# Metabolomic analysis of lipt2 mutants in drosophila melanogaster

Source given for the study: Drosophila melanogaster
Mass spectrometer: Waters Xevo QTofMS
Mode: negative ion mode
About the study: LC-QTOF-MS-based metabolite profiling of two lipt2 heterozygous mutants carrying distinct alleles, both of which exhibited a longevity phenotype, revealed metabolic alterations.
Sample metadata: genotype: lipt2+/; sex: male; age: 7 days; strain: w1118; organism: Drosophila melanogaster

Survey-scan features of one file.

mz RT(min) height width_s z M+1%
217.007 0.19 7.2e1 6 - -
119.039 0.22 1.6e1 5 - -
187.010 0.32 1.3e2 6 1 23
201.026 0.33 6.6e2 5 - -
301.002 0.33 3.8e1 3 - -
299.005 0.35 1.4e2 4 - -
478.983 0.35 1.1e2 5 - -
396.984 0.35 9.6e1 3 - -
238.995 0.35 9.3e1 4 - -
494.959 0.35 7.9e1 3 - -
381.006 0.35 6.4e1 4 - -
496.964 0.35 3.1e1 3 - -
576.963 0.35 3.0e1 3 - -
145.102 0.35 1.5e1 3 - -
141.018 0.36 9.9e2 5 1 5
156.992 0.36 9.6e2 5 1 5
336.973 0.36 1.3e2 3 - -
173.106 0.36 7.9e1 6 - -
352.948 0.36 7.2e1 4 - -
434.950 0.36 6.8e1 3 - -
418.976 0.36 6.7e1 3 - -
450.928 0.36 5.5e1 4 - -
157.995 0.36 5.3e1 5 - -
223.020 0.36 4.6e1 4 - -
532.926 0.36 4.3e1 3 - -
630.907 0.36 2.9e1 3 - -
365.042 0.36 2.0e1 6 - -
142.976 0.37 1.2e2 5 - -
255.105 0.37 3.0e1 4 - -
271.085 0.37 2.0e1 5 - -
236.066 0.38 1.5e2 4 - -
154.063 0.39 8.4e2 4 1 9
152.085 0.39 5.6e2 3 - -
347.091 0.39 7.8e1 3 - -
124.008 0.43 1.2e3 4 1 5
145.063 0.43 4.7e2 5 1 8
325.127 0.43 1.0e2 5 - -
304.076 0.43 1.0e2 4 - -
104.037 0.43 9.7e1 6 - -
113.026 0.43 8.2e1 5 - -
131.045 0.43 8.2e1 6 - -
239.078 0.43 6.7e1 7 - -
286.984 0.43 2.2e1 5 - -
179.056 0.44 4.7e2 5 1 7
430.160 0.44 1.4e2 3 - -
89.026 0.44 1.1e2 5 - -
101.025 0.44 1.1e2 6 - -
71.015 0.44 9.1e1 6 - -
118.052 0.44 7.0e1 5 - -
214.049 0.44 5.4e1 7 - -
496.185 0.44 4.4e1 3 - -
556.167 0.44 4.4e1 3 - -
127.052 0.44 4.0e1 6 - -
376.103 0.45 9.4e2 6 1 16
466.127 0.45 7.9e2 4 1 19
718.222 0.45 4.4e2 3 1 29
487.181 0.45 2.0e2 3 1 26
501.119 0.45 1.1e2 3 - -
119.037 0.45 7.1e1 8 - -
161.047 0.45 6.3e1 6 - -
446.151 0.45 4.7e1 6 - -
809.241 0.45 4.4e1 3 - -
151.062 0.45 3.6e1 5 - -
753.220 0.45 3.3e1 3 - -
743.250 0.45 2.7e1 3 - -
342.109 0.45 1.7e1 3 - -
401.132 0.46 7.1e2 6 1 15
456.177 0.46 1.5e2 4 - -
387.116 0.46 1.2e2 8 1 19
341.111 0.46 1.1e2 6 - -
164.040 0.46 9.5e1 6 - -
149.045 0.46 2.2e1 2 - -
114.057 0.47 5.0e2 6 1 6
307.079 0.47 3.3e1 6 - -
297.125 0.49 3.3e1 6 - -
649.194 0.49 3.3e1 5 - -
173.007 0.49 3.3e1 6 - -
115.057 0.49 3.2e1 4 - -
328.131 0.49 1.7e1 3 - -
482.131 0.50 1.2e2 3 - -
665.201 0.50 4.3e1 6 - -
99.011 0.50 3.3e1 6 - -
173.014 0.50 2.9e1 6 - -
168.044 0.51 1.5e2 9 - -
323.082 0.51 5.2e1 4 - -
140.013 0.52 3.9e2 8 - -
242.080 0.52 2.1e2 7 - -
116.073 0.52 6.2e1 4 - -
228.067 0.52 3.9e1 9 - -
78.961 0.54 8.3e1 8 - -
148.044 0.59 6.6e1 6 - -
148.042 0.63 5.7e1 6 - -
156.991 0.63 5.6e1 17 - -
141.017 0.65 1.1e2 20 - -
127.001 0.67 3.8e1 15 - -
146.082 0.70 2.6e1 6 - -
180.066 0.71 1.8e2 6 - -
217.005 0.75 6.5e1 20 - -
275.053 0.79 3.8e1 2 - -
253.072 0.80 6.7e2 5 1 8
507.149 0.80 1.4e2 5 - -
291.031 0.80 2.6e1 3 - -
202.987 0.80 1.6e1 4 - -
130.089 0.81 1.2e2 6 1 9
78.960 0.81 3.1e1 5 - -
529.125 0.81 1.9e1 4 - -
96.969 0.82 2.0e1 8 - -
315.080 0.86 3.6e1 4 - -
146.046 0.87 1.9e3 6 1 7
128.036 0.87 2.3e2 6 - -
102.056 0.87 8.0e1 6 - -
115.005 0.88 2.9e1 6 - -
301.071 0.88 2.9e1 6 - -
331.053 0.88 2.8e1 6 - -
118.919 0.88 2.7e1 6 - -
293.098 0.88 1.5e1 5 - -
132.031 0.89 7.5e2 7 1 6
88.042 0.89 5.1e1 5 - -
333.064 0.91 6.0e1 6 - -
127.002 0.98 2.4e1 8 - -
202.989 0.99 1.8e1 7 - -
236.081 1.01 5.2e1 6 - -
165.044 1.02 2.9e1 6 - -
195.050 1.03 3.6e3 7 1 9
391.110 1.03 2.3e2 4 - -
78.960 1.03 1.2e2 5 - -
135.033 1.03 3.6e1 4 - -
96.970 1.06 1.0e3 7 - -
176.936 1.06 2.8e2 4 - -
129.020 1.06 5.7e1 15 - -
193.036 1.06 2.0e1 13 - -
183.017 1.07 3.5e2 4 - -
167.022 1.07 2.3e2 4 - -
132.948 1.07 1.5e2 7 - -
134.945 1.07 5.3e1 6 - -
140.011 1.07 1.6e1 6 - -
70.947 1.08 6.9e1 12 - -
72.945 1.08 4.0e1 11 - -
363.081 1.08 2.7e1 2 - -
177.041 1.10 1.7e1 3 - -
89.025 1.10 1.5e1 5 - -
356.999 1.15 4.3e1 6 - -
119.038 1.15 2.4e1 6 - -
455.082 1.15 2.3e1 3 - -
519.054 1.15 1.9e1 8 - -
135.028 1.15 1.5e1 13 - -
259.024 1.16 3.0e2 11 1 11
191.021 1.16 9.9e1 8 - -
175.025 1.16 5.6e1 6 - -
173.010 1.17 1.6e2 8 1 9
226.997 1.19 6.9e2 8 1 8
173.008 1.19 1.6e2 5 1 9
99.010 1.19 1.2e2 7 - -
143.000 1.19 3.5e1 4 - -
112.991 1.20 4.1e1 8 - -
200.099 1.20 2.8e1 4 - -
217.004 1.24 6.2e1 13 - -
445.057 1.24 5.7e1 4 1 14
286.063 1.24 5.0e1 5 - -
267.074 1.26 9.6e1 3 - -
286.059 1.26 5.2e1 5 - -
260.025 1.26 2.5e1 4 - -
289.036 1.27 3.6e1 3 - -
270.946 1.28 1.1e2 3 - -
272.945 1.28 9.8e1 6 - -
236.080 1.28 4.4e1 6 - -
287.999 1.28 4.0e1 3 - -
116.894 1.28 2.2e1 3 - -
114.897 1.28 1.5e1 4 - -
80.919 1.29 7.0e1 4 - -
217.007 1.29 5.9e1 4 - -
78.921 1.29 5.7e1 4 - -
171.007 1.30 9.7e2 5 1 4
343.021 1.30 1.2e2 3 - -
78.960 1.30 5.8e1 5 - -
193.035 1.31 5.0e1 4 - -
119.036 1.35 2.6e1 19 - -
152.995 1.36 2.4e1 4 - -
202.989 1.38 2.1e1 15 - -
89.025 1.42 3.6e2 5 1 7
184.006 1.47 2.2e1 5 - -
179.057 1.47 1.7e1 5 - -
142.975 1.50 1.5e1 14 - -
202.992 1.51 2.8e1 7 - -
217.004 1.52 7.9e1 52 - -
119.035 1.54 2.6e1 31 - -
171.003 1.54 1.7e1 5 - -
118.919 1.57 6.0e1 8 - -
174.099 1.58 5.8e2 4 - -
164.072 1.58 7.3e1 6 - -
173.094 1.59 4.7e1 5 - -
168.991 1.61 3.0e1 6 - -
156.991 1.64 4.1e1 19 - -
202.988 1.73 3.0e1 32 - -
128.035 1.80 6.0e1 6 - -
240.973 1.85 1.7e1 6 - -
112.985 1.96 2.1e1 34 - -
119.036 2.06 2.6e1 36 - -
141.017 2.10 1.4e2 68 1 8
126.999 2.13 4.2e1 11 - -
156.990 2.14 4.4e1 41 - -
118.922 2.22 2.0e1 6 - -
202.987 2.26 2.5e1 7 - -
87.008 2.38 5.3e1 6 - -
354.064 2.39 1.7e1 5 - -
308.071 2.40 1.6e1 8 - -
306.075 2.41 2.2e2 5 - -
127.002 2.41 4.0e1 6 - -
307.082 2.42 3.4e1 9 - -
217.002 2.49 7.7e1 18 - -
142.974 2.53 1.9e1 10 - -
112.986 2.55 1.9e1 12 - -
118.919 2.60 1.6e1 17 - -
119.034 2.64 2.4e1 20 - -
112.982 2.68 1.9e1 10 - -
126.999 2.69 5.6e1 32 - -
147.064 2.80 4.8e2 6 1 8
215.053 2.81 1.6e1 6 - -
112.984 2.82 2.0e1 16 - -
112.984 2.85 2.0e1 16 - -
203.078 2.90 1.9e1 4 - -
119.032 2.94 2.2e1 9 - -
202.987 3.01 3.1e1 41 - -
142.972 3.03 1.9e1 15 - -
421.077 3.05 2.6e1 5 - -
112.984 3.06 2.0e1 13 - -
156.990 3.11 5.4e1 34 - -
260.034 3.17 9.4e1 7 - -
260.031 3.18 6.3e1 7 - -
156.991 3.27 4.7e1 10 - -
202.985 3.27 3.0e1 32 - -
156.989 3.34 4.9e1 25 - -
142.976 3.34 1.5e1 7 - -
119.032 3.37 3.1e1 13 - -
234.063 3.39 1.2e2 6 - -
112.982 3.40 2.0e1 11 - -
99.008 3.41 2.3e1 6 - -
117.017 3.43 9.1e2 5 1 6
73.028 3.43 9.9e1 5 - -
118.917 3.46 1.6e1 13 - -
142.970 3.46 1.5e1 12 - -
119.035 3.52 2.7e1 8 - -
142.975 3.54 1.8e1 15 - -
220.083 3.62 1.3e2 5 1 10
119.033 3.68 2.3e1 6 - -
127.000 3.71 6.1e1 71 - -
119.035 3.72 3.4e1 36 - -
112.985 3.76 2.5e1 37 - -
192.066 3.79 1.8e2 5 1 13
194.081 3.79 4.1e1 3 - -
202.987 3.80 4.0e1 8 - -
142.977 3.87 1.6e1 11 - -
202.984 3.96 3.2e1 5 - -
133.011 3.99 3.0e1 3 - -
133.013 4.09 1.3e3 5 1 5
115.002 4.09 2.4e2 5 - -
662.104 4.10 5.8e2 4 1 22
540.054 4.10 1.6e2 4 1 21
796.129 4.10 5.7e1 4 - -
202.988 4.17 3.1e1 8 - -
156.990 4.18 5.5e1 20 - -
126.999 4.21 5.6e1 10 - -
147.027 4.28 4.7e1 4 - -
101.023 4.30 1.5e1 4 - -
142.977 4.37 1.8e1 22 - -
202.986 4.42 3.6e1 25 - -
217.002 4.46 1.0e2 122 - -
156.993 4.46 4.9e1 5 - -
112.985 4.51 3.3e2 5 - -
68.996 4.51 6.6e1 5 - -
226.981 4.51 2.7e1 5 - -
142.974 4.52 2.1e1 7 - -
127.001 4.59 6.1e1 47 - -
142.978 4.65 1.8e1 5 - -
114.019 4.70 9.8e1 4 - -
174.274 4.70 8.9e1 4 - -
174.040 4.71 2.5e3 5 - -
130.050 4.71 6.2e1 5 - -
156.030 4.71 3.5e1 3 - -
115.007 4.71 2.8e1 5 - -
88.040 4.71 2.8e1 4 - -
217.003 4.78 1.0e2 23 - -
202.988 4.78 3.6e1 22 - -
170.835 4.88 2.5e1 6 - -
240.974 4.88 1.5e1 8 - -
115.003 4.91 3.4e2 5 - -
145.014 4.91 2.9e2 4 1 7
101.024 4.91 1.6e2 5 - -
190.051 4.91 6.2e1 4 - -
71.013 4.91 3.7e1 5 - -
118.919 4.91 2.7e1 8 - -
188.056 4.92 1.9e2 4 - -
117.018 4.92 5.9e1 4 - -
172.832 4.92 1.7e1 6 - -
218.103 5.00 2.3e2 4 - -
240.970 5.02 1.9e1 7 - -
119.035 5.11 3.6e1 89 - -
96.960 5.12 1.5e2 6 1 1
118.919 5.14 1.5e1 6 - -
217.004 5.16 1.0e2 20 1 13
184.985 5.16 4.5e1 8 - -
127.002 5.20 5.8e1 22 - -
202.988 5.21 4.6e1 29 - -
142.972 5.22 1.9e1 13 - -
614.141 5.32 2.2e1 4 - -
611.147 5.33 4.6e2 4 1 28
633.124 5.33 4.3e1 3 - -
305.067 5.33 2.3e1 4 - -
649.101 5.34 3.5e1 6 - -
207.011 5.35 3.0e1 5 - -
634.135 5.35 1.9e1 5 - -
135.028 5.36 9.5e1 4 - -
338.988 5.37 9.6e1 10 - -
688.064 5.46 1.7e2 4 1 22
126.999 5.46 5.2e1 6 - -
343.520 5.46 4.6e1 5 - -
217.006 5.47 9.6e1 11 - -
350.050 5.50 3.6e1 5 - -
142.976 5.51 2.0e1 20 - -
240.967 5.51 1.5e1 5 - -
156.990 5.54 6.5e1 114 - -
350.044 5.54 3.4e1 6 - -
227.032 5.55 1.7e1 2 - -
101.023 5.68 1.7e1 6 - -
111.007 5.69 3.6e2 5 - -
173.009 5.69 1.0e2 6 - -
213.003 5.69 2.9e1 4 - -
191.018 5.70 2.5e3 6 1 8
565.049 5.70 2.6e2 6 - -
173.006 5.70 9.7e1 6 - -
87.008 5.70 3.9e1 3 - -
129.019 5.71 2.4e1 7 1 8
288.984 5.71 2.2e1 6 - -
166.976 5.74 4.4e1 4 - -
78.958 5.74 3.4e1 4 - -
202.985 5.79 3.4e1 10 - -
608.089 5.83 2.1e1 4 - -
606.078 5.84 3.9e2 4 - -
628.073 5.84 3.3e1 4 - -
644.040 5.85 1.5e1 4 - -
202.988 5.90 3.5e1 6 - -
142.973 5.90 2.3e1 18 - -
112.986 5.92 3.7e1 48 - -
191.017 6.03 2.8e1 12 - -
202.989 6.16 4.5e1 8 - -
129.016 6.20 1.5e1 6 - -
173.010 6.21 3.7e1 6 - -
129.020 6.21 1.7e1 7 - -
191.021 6.23 1.8e1 7 - -
742.069 6.30 2.8e1 4 - -
202.987 6.38 4.5e1 41 - -
217.003 6.40 1.1e2 43 - -
142.976 6.46 2.5e1 25 - -
154.088 6.61 2.2e1 17 - -
112.985 6.65 3.4e1 29 - -
142.976 6.67 2.1e1 13 - -
240.973 6.76 1.6e1 10 - -
143.031 6.83 1.6e1 6 - -
129.091 6.83 1.6e1 8 - -
426.025 6.84 1.1e2 6 - -
142.974 6.90 2.0e1 16 - -
217.004 6.95 1.1e2 79 - -
142.017 6.95 1.5e1 28 - -
112.986 7.00 3.7e1 60 - -
142.971 7.03 2.0e1 7 - -
202.990 7.07 4.0e1 4 - -
129.093 7.09 1.6e1 9 - -
202.988 7.13 5.2e1 40 - -
156.991 7.23 7.6e1 131 - -
119.035 7.37 4.1e1 66 - -
142.023 7.37 2.1e1 5 - -
142.978 7.43 2.2e1 8 - -
480.586 7.50 1.8e1 4 - -
112.986 7.55 3.7e1 60 - -
202.991 7.57 3.8e1 9 - -
155.071 7.64 3.9e1 20 - -
111.081 7.65 1.8e1 7 - -
142.020 7.74 1.7e1 6 - -
142.977 7.77 2.3e1 12 - -
202.985 7.78 3.8e1 10 - -
155.072 7.85 5.8e1 23 - -
142.016 7.85 2.0e1 4 - -
112.987 7.86 3.6e1 11 - -
244.153 7.87 2.0e1 9 1 20
244.159 7.94 3.1e1 10 - -
142.020 7.97 2.0e1 27 - -
228.126 8.04 2.1e1 4 - -
579.034 8.18 2.5e1 4 - -
112.986 8.19 3.8e1 37 - -
142.975 8.20 2.4e1 4 - -
119.036 8.25 4.0e1 87 - -
157.087 8.27 8.1e1 18 - -
202.990 8.28 4.1e1 29 - -
142.978 8.32 2.5e1 15 - -
170.083 8.40 1.8e1 10 - -
238.893 8.41 1.2e2 3 - -
482.965 8.44 9.9e1 8 - -
142.021 8.48 1.7e1 7 - -
521.986 8.51 1.6e2 6 1 15
142.977 8.61 2.3e1 6 - -
